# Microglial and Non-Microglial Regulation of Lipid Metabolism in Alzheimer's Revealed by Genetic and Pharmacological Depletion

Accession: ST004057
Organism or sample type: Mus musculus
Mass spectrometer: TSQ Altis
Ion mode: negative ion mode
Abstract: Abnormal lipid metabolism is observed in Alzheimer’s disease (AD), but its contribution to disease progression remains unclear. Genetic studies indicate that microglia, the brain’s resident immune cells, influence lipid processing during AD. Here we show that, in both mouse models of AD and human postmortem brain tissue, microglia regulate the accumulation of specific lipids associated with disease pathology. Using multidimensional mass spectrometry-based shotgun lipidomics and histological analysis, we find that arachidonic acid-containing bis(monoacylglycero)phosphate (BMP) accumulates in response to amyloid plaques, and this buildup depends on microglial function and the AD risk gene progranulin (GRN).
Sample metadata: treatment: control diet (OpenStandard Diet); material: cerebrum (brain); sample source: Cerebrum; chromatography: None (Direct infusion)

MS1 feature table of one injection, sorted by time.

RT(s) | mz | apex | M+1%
3 | 862.6 | 4.5e5 | -
3 | 858.4 | 1.8e5 | -
3 | 637.9 | 6.9e4 | -
3 | 539.8 | 1.8e5 | -
3 | 970.2 | 5.8e4 | -
3 | 962.0 | 5.7e4 | -
4 | 613.1 | 7.7e4 | -
4 | 980.5 | 6.2e4 | -
4 | 681.9 | 5.6e4 | -
4 | 697.6 | 1.3e5 | -
4 | 929.3 | 5.9e4 | -
4 | 828.9 | 4.7e4 | -
4 | 994.9 | 4.2e4 | -
5 | 518.0 | 1.0e5 | -
5 | 841.3 | 9.6e4 | -
5 | 943.4 | 8.3e4 | -
5 | 982.3 | 7.5e4 | -
5 | 993.5 | 6.3e4 | -
5 | 548.6 | 1.2e5 | -
5 | 726.9 | 9.9e4 | -
5 | 550.2 | 8.5e4 | -
5 | 801.0 | 7.1e4 | -
5 | 899.3 | 6.0e4 | -
5 | 733.2 | 5.8e4 | -
5 | 953.1 | 5.7e4 | -
5 | 932.2 | 5.5e4 | -
5 | 856.0 | 5.3e4 | -
6 | 558.2 | 1.5e5 | -
6 | 669.5 | 1.4e5 | -
6 | 594.2 | 1.1e5 | -
6 | 908.0 | 1.0e5 | -
6 | 681.3 | 9.8e4 | -
6 | 673.2 | 9.0e4 | -
6 | 760.1 | 8.5e4 | -
6 | 715.3 | 8.5e4 | -
6 | 651.2 | 8.0e4 | -
6 | 815.2 | 7.8e4 | -
6 | 700.2 | 7.4e4 | -
6 | 783.3 | 5.3e4 | -
6 | 641.7 | 1.1e5 | -
6 | 576.4 | 1.1e5 | -
6 | 888.3 | 1.1e5 | -
6 | 804.9 | 1.0e5 | -
6 | 583.0 | 9.3e4 | -
6 | 726.2 | 8.1e4 | -
6 | 738.1 | 7.5e4 | -
6 | 696.6 | 7.0e4 | -
7 | 731.2 | 1.1e5 | -
7 | 586.9 | 1.0e5 | -
7 | 975.5 | 8.0e4 | -
7 | 951.6 | 7.8e4 | -
7 | 814.8 | 7.4e4 | -
7 | 995.8 | 5.9e4 | -
7 | 912.6 | 5.9e4 | -
7 | 965.6 | 5.8e4 | -
7 | 959.9 | 4.4e4 | -
7 | 553.7 | 1.1e5 | -
7 | 653.2 | 1.0e5 | -
7 | 724.1 | 9.6e4 | -
7 | 765.3 | 9.2e4 | -
7 | 852.2 | 9.0e4 | -
7 | 648.9 | 6.9e4 | -
7 | 755.9 | 5.8e4 | -
7 | 954.2 | 4.7e4 | -
8 | 751.2 | 1.2e5 | -
8 | 594.5 | 1.2e5 | -
8 | 649.6 | 1.1e5 | -
8 | 666.6 | 1.0e5 | -
8 | 993.8 | 9.2e4 | -
8 | 530.1 | 9.1e4 | -
8 | 632.1 | 9.1e4 | -
8 | 785.3 | 8.9e4 | -
8 | 878.2 | 8.4e4 | -
8 | 921.2 | 7.9e4 | -
8 | 930.0 | 7.3e4 | -
8 | 924.7 | 7.0e4 | -
8 | 921.7 | 5.7e4 | -
8 | 895.0 | 5.5e4 | -
8 | 536.8 | 1.7e5 | -
8 | 760.5 | 1.3e5 | -
8 | 750.0 | 1.3e5 | -
8 | 700.7 | 1.2e5 | -
8 | 618.6 | 1.1e5 | -
8 | 955.7 | 9.5e4 | -
8 | 556.0 | 9.3e4 | -
8 | 620.2 | 8.4e4 | -
8 | 978.6 | 7.3e4 | 65
8 | 991.7 | 6.8e4 | -
9 | 539.4 | 2.3e5 | -
9 | 669.2 | 1.0e5 | -
9 | 604.6 | 9.4e4 | -
9 | 803.5 | 8.7e4 | -
9 | 879.2 | 8.4e4 | -
9 | 891.4 | 8.1e4 | -
9 | 957.2 | 7.2e4 | -
9 | 963.8 | 6.3e4 | -
9 | 995.4 | 6.3e4 | -
9 | 969.0 | 4.9e4 | -
9 | 675.8 | 1.1e5 | -
9 | 772.0 | 9.7e4 | -
9 | 672.1 | 9.4e4 | -
9 | 971.2 | 6.9e4 | -
9 | 950.7 | 6.8e4 | -
9 | 931.7 | 6.4e4 | -
9 | 997.5 | 5.5e4 | -
9 | 926.3 | 4.5e4 | -
10 | 805.3 | 9.9e4 | -
10 | 688.3 | 8.5e4 | -
10 | 800.0 | 8.3e4 | -
10 | 611.9 | 6.9e4 | -
10 | 963.4 | 6.8e4 | -
10 | 938.1 | 5.5e4 | -
10 | 540.4 | 1.8e5 | -
10 | 627.5 | 1.5e5 | -
10 | 614.5 | 1.3e5 | -
10 | 654.8 | 1.1e5 | -
10 | 643.1 | 1.1e5 | -
10 | 628.9 | 1.0e5 | -
10 | 898.7 | 9.3e4 | -
10 | 909.3 | 9.1e4 | -
10 | 976.7 | 8.3e4 | -
10 | 915.5 | 8.3e4 | -
10 | 902.9 | 7.3e4 | -
10 | 941.6 | 7.2e4 | 81
10 | 901.2 | 6.6e4 | -
11 | 725.5 | 1.4e5 | -
11 | 821.9 | 1.4e5 | -
11 | 859.0 | 1.1e5 | -
11 | 622.4 | 9.2e4 | -
11 | 570.0 | 8.5e4 | -
11 | 592.1 | 8.5e4 | -
11 | 983.7 | 8.3e4 | -
11 | 994.7 | 5.3e4 | -
11 | 980.9 | 5.0e4 | -
11 | 520.7 | 2.3e5 | -
11 | 625.5 | 2.1e5 | -
11 | 536.5 | 1.8e5 | -
11 | 524.9 | 1.8e5 | -
11 | 680.4 | 1.7e5 | -
11 | 677.5 | 1.3e5 | -
11 | 925.6 | 1.1e5 | 75
11 | 704.8 | 1.0e5 | -
11 | 820.1 | 1.0e5 | -
11 | 867.8 | 9.9e4 | -
11 | 603.2 | 9.7e4 | -
11 | 675.4 | 9.6e4 | -
11 | 819.3 | 8.9e4 | -
11 | 627.8 | 8.5e4 | -
11 | 947.4 | 8.4e4 | -
11 | 668.7 | 7.9e4 | -
11 | 990.8 | 7.8e4 | -
11 | 972.8 | 7.6e4 | -
11 | 989.7 | 5.7e4 | -
12 | 808.1 | 1.3e5 | -
12 | 511.7 | 1.2e5 | -
12 | 596.9 | 9.5e4 | -
12 | 816.1 | 9.2e4 | -
12 | 782.2 | 9.1e4 | -
12 | 953.9 | 8.7e4 | -
12 | 621.9 | 8.3e4 | -
12 | 895.7 | 8.1e4 | -
12 | 548.1 | 7.9e4 | -
12 | 924.2 | 7.6e4 | -
12 | 981.6 | 7.0e4 | -
12 | 945.0 | 6.7e4 | -
12 | 827.9 | 5.6e4 | -
12 | 546.8 | 2.4e5 | -
12 | 663.5 | 1.6e5 | -
12 | 674.9 | 1.3e5 | -
12 | 568.8 | 1.3e5 | -
12 | 880.8 | 9.6e4 | -
12 | 717.6 | 9.3e4 | -
12 | 903.8 | 9.3e4 | -
12 | 871.6 | 9.1e4 | -
12 | 894.3 | 8.4e4 | -
12 | 644.0 | 6.5e4 | -
12 | 987.7 | 6.1e4 | -
12 | 798.0 | 5.8e4 | -
13 | 572.9 | 2.0e5 | -
13 | 784.7 | 1.3e5 | -
13 | 618.5 | 1.3e5 | -
13 | 731.7 | 1.1e5 | -
13 | 801.9 | 1.0e5 | -
13 | 832.1 | 9.5e4 | -
13 | 664.9 | 9.2e4 | -
13 | 696.5 | 9.0e4 | -
13 | 662.0 | 8.8e4 | -
13 | 998.4 | 6.5e4 | -
13 | 562.2 | 1.2e5 | -
13 | 552.2 | 1.1e5 | -
13 | 853.6 | 1.1e5 | -
13 | 951.8 | 1.1e5 | 64
13 | 714.4 | 1.1e5 | -
13 | 684.2 | 1.0e5 | -
13 | 670.3 | 1.0e5 | -
13 | 734.4 | 1.0e5 | -
13 | 873.4 | 1.0e5 | -
13 | 727.2 | 9.6e4 | -
13 | 718.2 | 9.4e4 | -
13 | 881.4 | 8.6e4 | -
13 | 908.5 | 8.6e4 | -
13 | 970.4 | 8.3e4 | -
13 | 994.2 | 7.7e4 | -
13 | 813.1 | 7.6e4 | -
13 | 967.1 | 7.4e4 | 71
13 | 959.9 | 7.2e4 | -
13 | 923.3 | 7.2e4 | -
13 | 975.8 | 6.8e4 | -
13 | 985.0 | 5.9e4 | 90
14 | 515.0 | 2.0e5 | -
14 | 518.5 | 1.4e5 | -
14 | 627.1 | 1.3e5 | -
14 | 649.3 | 1.2e5 | -
14 | 650.5 | 1.1e5 | -
14 | 652.6 | 1.1e5 | -
14 | 826.8 | 1.1e5 | 79
14 | 892.9 | 1.1e5 | -
14 | 594.4 | 1.0e5 | -
14 | 606.9 | 1.0e5 | -
14 | 583.8 | 1.0e5 | -
14 | 622.9 | 1.0e5 | -
14 | 875.6 | 9.3e4 | -
14 | 697.7 | 8.8e4 | -
14 | 859.5 | 7.6e4 | -
14 | 914.8 | 7.4e4 | -
14 | 939.5 | 6.9e4 | -
14 | 932.1 | 6.8e4 | -
14 | 664.1 | 6.2e4 | -
14 | 989.1 | 4.9e4 | -
14 | 564.8 | 1.8e5 | -
14 | 665.6 | 1.3e5 | -
14 | 787.0 | 1.3e5 | -
14 | 741.2 | 1.2e5 | -
14 | 651.8 | 1.2e5 | -
14 | 829.8 | 9.6e4 | -
14 | 872.5 | 9.3e4 | -
14 | 801.4 | 8.7e4 | -
14 | 928.1 | 7.8e4 | -
14 | 942.2 | 7.8e4 | -
14 | 681.2 | 7.7e4 | -
14 | 901.8 | 7.7e4 | -
14 | 967.9 | 6.8e4 | -
14 | 922.3 | 6.2e4 | -
14 | 921.5 | 5.9e4 | -
14 | 913.5 | 5.3e4 | -
15 | 544.7 | 3.4e5 | -
15 | 658.7 | 1.5e5 | -
15 | 516.4 | 1.4e5 | -
15 | 736.5 | 1.3e5 | -
15 | 677.8 | 1.0e5 | -
15 | 896.7 | 1.0e5 | -
15 | 639.0 | 9.7e4 | -
15 | 690.5 | 9.2e4 | -
15 | 656.0 | 8.2e4 | -
15 | 965.3 | 7.6e4 | -
15 | 980.7 | 7.5e4 | -
15 | 996.8 | 7.4e4 | -
15 | 856.5 | 7.3e4 | -
15 | 987.3 | 7.0e4 | -
15 | 988.6 | 6.9e4 | -
15 | 537.7 | 2.3e5 | -
15 | 504.9 | 1.8e5 | -
15 | 597.5 | 1.7e5 | -
15 | 570.5 | 1.3e5 | -
15 | 647.4 | 1.3e5 | -
15 | 860.5 | 1.3e5 | -
15 | 733.1 | 1.1e5 | -
15 | 916.6 | 1.0e5 | -
15 | 604.4 | 9.1e4 | -
15 | 926.1 | 8.9e4 | -
15 | 859.8 | 8.3e4 | -
15 | 636.2 | 7.5e4 | -
15 | 941.8 | 7.4e4 | -
15 | 953.4 | 7.4e4 | -
15 | 612.4 | 6.9e4 | -
15 | 870.2 | 6.8e4 | -
15 | 982.1 | 6.4e4 | -
15 | 949.4 | 5.7e4 | -
15 | 991.6 | 4.9e4 | -
16 | 765.0 | 1.7e5 | -
16 | 833.5 | 1.6e5 | -
16 | 580.7 | 1.5e5 | -
16 | 830.6 | 1.3e5 | -
16 | 755.9 | 1.1e5 | -
16 | 618.0 | 1.1e5 | -
16 | 739.5 | 1.0e5 | -
16 | 909.6 | 9.3e4 | -
16 | 899.2 | 9.1e4 | -
16 | 999.4 | 8.6e4 | -
16 | 852.1 | 8.3e4 | -
16 | 975.5 | 8.1e4 | -
16 | 932.7 | 7.8e4 | -
16 | 969.8 | 7.6e4 | -
16 | 924.8 | 7.5e4 | -
16 | 918.8 | 7.3e4 | -
16 | 829.0 | 6.9e4 | -
16 | 984.0 | 6.9e4 | -
16 | 605.4 | 1.5e5 | -
16 | 660.4 | 1.3e5 | -
16 | 664.4 | 1.1e5 | -
16 | 815.6 | 1.0e5 | -
16 | 691.7 | 9.2e4 | -
16 | 900.2 | 8.6e4 | -
16 | 894.6 | 8.6e4 | -
16 | 940.0 | 6.8e4 | -
16 | 921.0 | 6.7e4 | -
16 | 713.1 | 5.9e4 | -
16 | 974.1 | 4.6e4 | -
17 | 542.8 | 3.8e5 | -
17 | 518.9 | 1.6e5 | -
17 | 585.1 | 1.5e5 | -
17 | 641.5 | 1.3e5 | -
17 | 717.0 | 1.3e5 | -
17 | 642.7 | 1.2e5 | -
17 | 630.6 | 1.1e5 | -
17 | 784.2 | 1.0e5 | -
17 | 757.0 | 1.0e5 | -
17 | 596.4 | 1.0e5 | -
17 | 947.7 | 8.3e4 | -
17 | 966.5 | 8.2e4 | -
17 | 734.8 | 8.2e4 | -
17 | 979.9 | 6.7e4 | -
17 | 873.9 | 6.6e4 | -
17 | 935.5 | 6.2e4 | -
17 | 949.9 | 5.9e4 | -
17 | 981.9 | 5.3e4 | -
17 | 952.1 | 5.1e4 | -
17 | 878.6 | 1.5e5 | -
17 | 689.2 | 1.3e5 | -
17 | 707.5 | 1.2e5 | -
17 | 668.3 | 1.1e5 | -
17 | 922.7 | 9.5e4 | -
17 | 958.8 | 8.5e4 | -
17 | 672.1 | 8.4e4 | -
17 | 977.7 | 7.9e4 | -
17 | 992.3 | 7.4e4 | -
17 | 924.2 | 7.0e4 | -
17 | 633.0 | 6.5e4 | -
17 | 952.6 | 6.3e4 | -
17 | 946.8 | 6.1e4 | -
18 | 813.3 | 1.1e5 | 83
18 | 722.0 | 1.0e5 | -
18 | 671.2 | 9.4e4 | -
18 | 826.5 | 9.2e4 | -
18 | 929.6 | 8.2e4 | -
18 | 914.4 | 8.2e4 | -
18 | 909.1 | 7.5e4 | -
18 | 990.5 | 7.3e4 | -
18 | 945.7 | 5.8e4 | -
18 | 964.2 | 5.7e4 | -
18 | 557.0 | 2.7e5 | -
18 | 566.8 | 1.7e5 | -
18 | 577.7 | 1.5e5 | -
18 | 669.2 | 1.5e5 | -
18 | 757.9 | 1.4e5 | -
18 | 562.2 | 1.4e5 | -
18 | 619.9 | 1.1e5 | -
18 | 623.0 | 1.1e5 | -
18 | 612.2 | 1.1e5 | -
18 | 651.0 | 1.1e5 | -
18 | 663.9 | 1.0e5 | -
18 | 654.5 | 9.6e4 | -
18 | 680.8 | 9.5e4 | -
18 | 986.5 | 8.0e4 | -
18 | 915.9 | 5.9e4 | -
18 | 951.5 | 5.3e4 | -
18 | 966.9 | 4.4e4 | -
19 | 536.9 | 2.6e5 | -
19 | 513.0 | 2.2e5 | -
19 | 595.0 | 1.5e5 | -
19 | 634.5 | 1.3e5 | -
19 | 683.7 | 1.2e5 | -
19 | 852.5 | 1.2e5 | -
19 | 699.9 | 1.1e5 | -
19 | 637.6 | 1.1e5 | -
19 | 804.0 | 1.1e5 | -
19 | 930.9 | 1.1e5 | -
19 | 573.9 | 1.0e5 | -
19 | 648.3 | 1.0e5 | -
19 | 920.4 | 9.2e4 | -
19 | 979.4 | 7.1e4 | -
19 | 995.5 | 7.0e4 | -
19 | 943.8 | 4.4e4 | -
19 | 985.0 | 3.7e4 | -
19 | 541.7 | 3.3e5 | -
19 | 571.0 | 1.8e5 | -
19 | 609.4 | 1.7e5 | 57
19 | 514.8 | 1.6e5 | -
19 | 567.7 | 1.6e5 | -
19 | 548.5 | 1.6e5 | -
19 | 863.9 | 1.5e5 | -
19 | 536.2 | 1.4e5 | -
19 | 671.7 | 1.4e5 | -
19 | 620.7 | 1.3e5 | -
19 | 640.5 | 1.2e5 | -
19 | 657.9 | 1.2e5 | -
19 | 632.5 | 1.2e5 | -
19 | 805.1 | 1.2e5 | -
19 | 854.5 | 1.1e5 | -
19 | 877.7 | 1.0e5 | -
